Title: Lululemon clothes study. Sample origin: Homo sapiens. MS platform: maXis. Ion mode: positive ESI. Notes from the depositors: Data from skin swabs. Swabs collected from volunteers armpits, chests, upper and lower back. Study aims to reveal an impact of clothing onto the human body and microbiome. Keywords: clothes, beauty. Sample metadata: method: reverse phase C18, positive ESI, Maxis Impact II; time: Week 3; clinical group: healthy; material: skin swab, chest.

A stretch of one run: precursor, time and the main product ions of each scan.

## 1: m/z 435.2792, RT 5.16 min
122.0384   71; 129.0599   78; 201.1584   76; 251.1588   80;
268.2668   73; 282.1500   102; 355.2331   71; 417.2737   267;
433.2501   134; 435.2817   1000

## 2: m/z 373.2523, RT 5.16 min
104.9855   69; 107.0812   69; 125.0954   65; 213.0857   63;
215.1167   76; 239.1673   63; 298.1976   71; 337.2402   84;
357.2252   105; 373.2553   1000

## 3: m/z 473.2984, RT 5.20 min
85.0664   199; 95.0853   260; 125.0977   304; 165.0932   199;
205.0865   221; 206.0453   337; 237.1266   204; 268.2597   1000;
269.2695   204; 473.2985   890

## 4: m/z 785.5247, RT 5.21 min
268.2627   1000; 268.3028   31; 269.2654   250; 371.3245   812;
372.3289   183; 373.3273   53; 393.3115   33

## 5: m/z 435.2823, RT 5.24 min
121.0376   214; 139.0506   93; 167.0747   55; 201.1484   57;
230.1262   59; 398.2336   60; 417.2692   350; 418.2788   63;
433.2575   82; 435.2827   1000

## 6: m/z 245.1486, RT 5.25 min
129.0691   158; 147.0923   197; 153.0594   224; 185.1319   171;
215.1492   204; 227.1601   204; 227.9442   230; 228.1396   171;
233.1389   184; 245.1504   1000

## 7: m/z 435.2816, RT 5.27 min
97.0616   98; 121.0395   227; 139.0511   98; 251.1655   96;
255.1738   101; 277.1086   98; 417.2700   160; 418.2760   194;
433.2733   116; 435.2848   1000

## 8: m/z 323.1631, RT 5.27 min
147.0827   275; 176.0809   758; 187.0798   289; 189.0877   362;
201.0853   262; 243.1012   315; 259.1666   792; 269.1180   362;
321.2005   618; 323.1658   1000

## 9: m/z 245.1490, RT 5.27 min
78.0435   135; 95.0855   167; 146.0580   294; 159.1174   222;
162.0524   230; 191.1796   230; 203.1237   143; 205.1610   175;
221.1198   214; 245.1523   1000

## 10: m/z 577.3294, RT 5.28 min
265.1066   284; 335.2149   384; 361.2134   274; 387.2151   242;
463.2640   263; 557.3343   337; 561.3425   290; 574.3557   247;
575.3262   516; 577.3344   1000

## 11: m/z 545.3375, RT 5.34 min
95.0250   331; 160.1134   281; 173.1337   446; 233.0806   306;
250.1465   289; 266.1429   306; 279.1504   289; 389.2192   421;
543.3242   405; 545.3336   1000

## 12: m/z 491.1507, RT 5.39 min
105.0340   211; 149.0600   224; 160.9896   106; 215.0213   70;
285.0645   76; 334.0973   1000; 335.0999   75; 371.0814   75;
475.1075   186; 476.1106   64

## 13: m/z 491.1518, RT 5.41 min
105.0340   160; 149.0596   206; 160.9909   73; 285.0663   50;
334.0966   1000; 335.0994   71; 371.0795   82; 389.0916   47;
475.1079   109; 476.1100   57

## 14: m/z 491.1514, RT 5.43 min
105.0339   122; 149.0592   263; 160.9908   73; 197.0141   84;
249.0410   89; 334.0952   1000; 335.0998   118; 371.0818   86;
389.0891   83; 475.1035   194

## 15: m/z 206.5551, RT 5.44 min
83.0835   187; 105.0340   1000; 105.0570   130; 160.9868   144;
187.1533   237; 197.0105   158; 198.0160   122

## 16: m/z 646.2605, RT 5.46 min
149.0594   1000; 150.0650   177; 262.1400   190; 315.1243   517;
316.1273   327; 331.1871   197; 332.1440   153; 337.1040   703;
627.3595   153; 644.3931   163

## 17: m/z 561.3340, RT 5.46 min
227.1262   391; 228.1291   426; 245.1372   409; 303.1951   365;
337.1020   626; 345.1972   487; 387.2153   400; 461.2776   426;
487.7590   330; 561.3395   1000

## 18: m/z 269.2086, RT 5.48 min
95.0892   526; 109.1057   831; 137.1066   492; 147.1162   526;
204.0156   576; 210.1917   508; 233.1203   474; 249.9263   458;
251.1985   1000; 261.1762   474

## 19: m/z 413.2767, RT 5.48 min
109.1024   312; 111.0806   375; 133.0639   201; 250.2160   208;
265.1433   201; 321.1836   208; 352.7301   271; 411.2344   271;
411.2676   375; 413.2775   1000

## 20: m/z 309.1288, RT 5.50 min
133.0996   93; 143.0884   74; 153.0909   80; 157.0836   66;
211.1362   70; 246.1559   82; 263.1640   93; 291.1964   91;
293.2064   91; 309.1293   1000

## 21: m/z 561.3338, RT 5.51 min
176.0754   444; 189.1358   470; 223.1391   316; 243.0941   342;
245.1366   410; 319.2195   436; 345.2074   461; 445.2517   547;
559.3350   761; 561.3392   1000

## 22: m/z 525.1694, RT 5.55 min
155.1089   86; 225.1211   73; 360.2803   131; 417.4978   62;
439.2383   62; 448.7679   72; 505.2782   64; 509.3825   62;
522.3137   64; 525.1737   1000

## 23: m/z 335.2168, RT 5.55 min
107.0856   732; 119.0260   976; 142.0833   732; 155.1040   805;
193.1206   878; 293.2159   878; 301.2484   1000; 317.1679   829;
319.2221   951; 321.2668   805

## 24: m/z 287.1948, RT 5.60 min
113.0589   935; 114.0664   177; 135.1134   212; 161.1326   165;
169.1586   165; 251.2224   177; 253.2213   159; 256.1419   165;
269.2128   171; 287.1961   1000

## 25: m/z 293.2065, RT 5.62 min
95.0855   143; 135.1134   154; 151.0898   121; 157.1017   132;
159.0798   125; 163.1138   125; 182.1230   125; 235.2020   132;
241.1242   121; 293.2092   1000

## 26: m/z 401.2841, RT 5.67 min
97.0707   176; 121.0945   113; 167.1006   113; 203.1438   148;
209.1206   121; 225.1120   113; 261.1544   145; 275.1465   195;
332.2239   152; 401.2890   1000

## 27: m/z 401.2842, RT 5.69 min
91.0683   86; 110.9737   69; 139.0255   74; 157.1016   74;
171.1405   76; 177.1240   69; 259.2106   76; 305.1781   72;
345.1418   122; 401.2880   1000

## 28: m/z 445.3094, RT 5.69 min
93.0728   129; 107.0854   161; 109.0937   121; 114.0620   133;
177.0828   153; 182.1176   129; 191.1107   153; 356.1987   121;
413.2339   125; 445.3070   1000

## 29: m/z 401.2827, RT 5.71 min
125.1311   86; 139.1640   104; 221.1018   94; 226.1795   96;
227.1599   104; 249.1369   91; 255.1259   94; 365.1734   99;
367.7237   94; 401.2850   1000

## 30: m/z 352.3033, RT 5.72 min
133.0816   619; 139.0701   395; 151.0750   592; 161.1257   381;
207.1337   434; 216.1228   421; 273.2399   526; 295.1005   447;
317.1990   408; 335.2764   1000

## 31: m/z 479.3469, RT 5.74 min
173.1000   34; 173.1393   35; 184.0659   37; 240.2406   36;
241.1191   57; 256.1801   36; 296.2939   1000; 297.2964   220;
298.3001   43; 479.3508   459

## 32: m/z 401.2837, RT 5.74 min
83.0508   134; 93.0670   169; 158.1092   160; 166.0980   134;
214.1339   139; 338.2252   143; 369.1958   212; 376.7068   173;
383.1465   151; 401.2821   1000

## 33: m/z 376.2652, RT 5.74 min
110.0965   342; 133.1024   333; 161.0627   324; 217.1418   973;
239.1539   297; 297.2428   469; 313.1978   324; 323.2540   306;
339.1781   306; 359.2473   1000

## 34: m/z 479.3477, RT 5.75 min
191.1080   37; 291.1593   43; 296.2938   1000; 297.2976   295;
298.2995   55; 407.2188   41; 446.2773   41; 469.2886   42;
477.2827   100; 479.3483   610

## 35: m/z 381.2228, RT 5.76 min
95.0854   100; 111.0850   100; 239.1491   110; 275.1627   106;
301.2493   106; 361.2531   110; 366.2362   103; 379.2371   174;
379.3047   110; 381.2237   1000

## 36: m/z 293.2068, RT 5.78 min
151.0950   123; 151.1146   145; 153.0252   119; 172.1035   140;
181.0901   136; 235.2147   119; 271.1215   140; 275.2045   272;
284.2992   119; 293.2086   1000

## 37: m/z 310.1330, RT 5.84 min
95.0854   403; 109.0987   458; 123.0945   486; 161.0271   389;
180.1422   361; 211.1426   375; 221.1888   569; 267.1741   431;
291.1970   764; 310.1364   1000

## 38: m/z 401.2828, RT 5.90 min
107.0543   60; 163.0784   59; 174.0789   59; 202.1261   64;
211.2066   70; 287.2548   60; 296.2905   174; 297.2909   75;
381.2625   64; 401.2877   1000

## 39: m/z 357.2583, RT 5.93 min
105.0350   134; 161.1058   97; 163.0749   717; 189.1121   78;
209.2000   83; 224.1837   78; 293.1782   78; 297.1127   81;
327.1868   78; 357.2620   1000

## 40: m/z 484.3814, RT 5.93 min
133.0848   311; 159.1000   267; 177.1095   385; 229.2060   281;
435.3359   311; 465.3199   333; 467.3001   296; 467.3605   1000;
468.3584   689; 484.3831   593

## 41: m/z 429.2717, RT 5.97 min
93.0466   74; 111.0703   70; 121.0393   128; 125.0578   72;
135.1227   78; 139.1101   66; 287.1383   76; 411.2658   200;
412.2702   142; 429.2744   1000

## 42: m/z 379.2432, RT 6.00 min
139.1077   130; 159.1551   162; 191.0116   205; 242.8589   168;
243.2005   151; 251.1686   130; 321.2269   130; 359.2270   162;
367.2353   135; 379.2443   1000

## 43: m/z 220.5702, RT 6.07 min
97.0981   237; 105.0197   304; 105.0324   1000; 147.1165   267;
182.1633   252; 197.0105   311; 201.1807   244; 209.0663   296;
215.0212   667; 218.0655   237

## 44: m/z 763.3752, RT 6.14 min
151.0924   77; 283.1248   77; 321.1407   242; 341.2656   194;
365.1332   159; 366.1350   98; 410.2777   81; 419.1847   128;
421.2344   1000; 422.2364   200

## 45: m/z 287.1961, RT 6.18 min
76.0787   262; 97.1099   278; 113.0589   754; 169.1301   238;
235.2055   405; 254.2110   222; 269.1442   246; 271.0818   294;
271.1856   230; 287.1969   1000

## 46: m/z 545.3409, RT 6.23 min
95.0546   433; 162.0553   478; 163.1091   544; 247.1331   467;
301.1429   433; 323.2511   500; 385.2336   633; 419.2904   433;
542.4437   567; 545.3475   1000

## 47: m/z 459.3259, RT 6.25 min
89.0613   157; 121.0637   111; 133.0634   165; 147.0730   131;
177.1090   151; 195.1364   174; 219.1254   125; 363.3096   179;
437.1839   128; 459.3291   1000

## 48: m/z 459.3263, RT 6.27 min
113.1302   141; 147.0705   124; 177.1107   134; 223.1380   114;
312.6720   117; 363.3171   228; 364.3064   141; 379.2835   121;
439.2663   164; 459.3283   1000

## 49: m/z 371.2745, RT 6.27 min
91.0569   115; 173.1183   111; 197.1175   123; 309.2060   143;
329.0622   115; 342.3394   148; 351.2585   127; 355.2297   143;
369.2760   148; 371.2758   1000

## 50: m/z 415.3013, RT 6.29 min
97.1039   114; 109.0624   98; 121.1001   102; 173.1314   108;
175.1417   123; 187.0232   114; 192.1030   108; 319.2811   154;
366.6858   114; 415.3011   1000

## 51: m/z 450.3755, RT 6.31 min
115.0720   127; 145.1215   1000; 146.1248   388; 147.1161   117;
177.1129   134; 179.0901   134; 217.1803   120; 227.1953   120;
378.6752   127; 433.3489   237

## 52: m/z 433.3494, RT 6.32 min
123.1162   181; 145.1224   1000; 146.1212   265; 146.1706   172;
166.0897   152; 217.1627   270; 248.1344   147; 281.1900   157;
377.3472   137; 431.3272   137

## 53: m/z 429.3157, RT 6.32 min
97.0624   101; 133.0605   98; 193.1417   98; 322.2116   160;
335.6906   150; 389.1794   98; 427.2556   125; 427.3000   240;
427.3630   122; 429.3180   1000

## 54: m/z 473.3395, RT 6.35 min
97.1056   270; 143.1027   278; 187.1528   302; 336.9800   437;
427.3042   294; 451.2328   294; 467.3004   310; 471.2981   317;
471.3362   278; 473.3442   1000

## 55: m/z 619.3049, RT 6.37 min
131.0689   106; 183.1104   109; 191.1436   103; 193.1560   103;
319.2201   106; 470.3152   103; 499.3614   218; 617.3818   144;
617.4321   168; 619.3084   1000

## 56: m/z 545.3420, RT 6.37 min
124.0840   338; 177.0893   234; 177.1095   241; 187.1467   234;
386.2159   248; 387.2526   386; 509.3060   276; 514.7390   276;
543.3112   372; 545.3469   1000

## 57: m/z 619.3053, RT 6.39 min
193.1170   104; 230.1196   128; 393.9599   119; 499.3623   188;
500.3601   110; 539.4107   139; 616.3934   142; 617.3510   119;
617.4168   119; 619.3082   1000

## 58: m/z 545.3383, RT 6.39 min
115.1255   218; 123.0413   301; 283.1721   280; 297.1837   202;
329.2068   228; 387.2501   368; 451.3566   389; 474.7953   218;
543.3496   218; 545.3459   1000

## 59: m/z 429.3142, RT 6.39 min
125.0953   339; 258.2170   186; 313.2068   180; 324.1309   175;
371.1681   219; 383.1766   191; 411.3743   197; 413.2923   158;
427.3971   202; 429.3176   1000

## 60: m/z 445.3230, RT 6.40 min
108.0849   360; 117.0911   1000; 125.0619   252; 133.0929   252;
135.0992   270; 245.2321   243; 311.2854   261; 393.2843   297;
426.2986   261; 443.2966   261
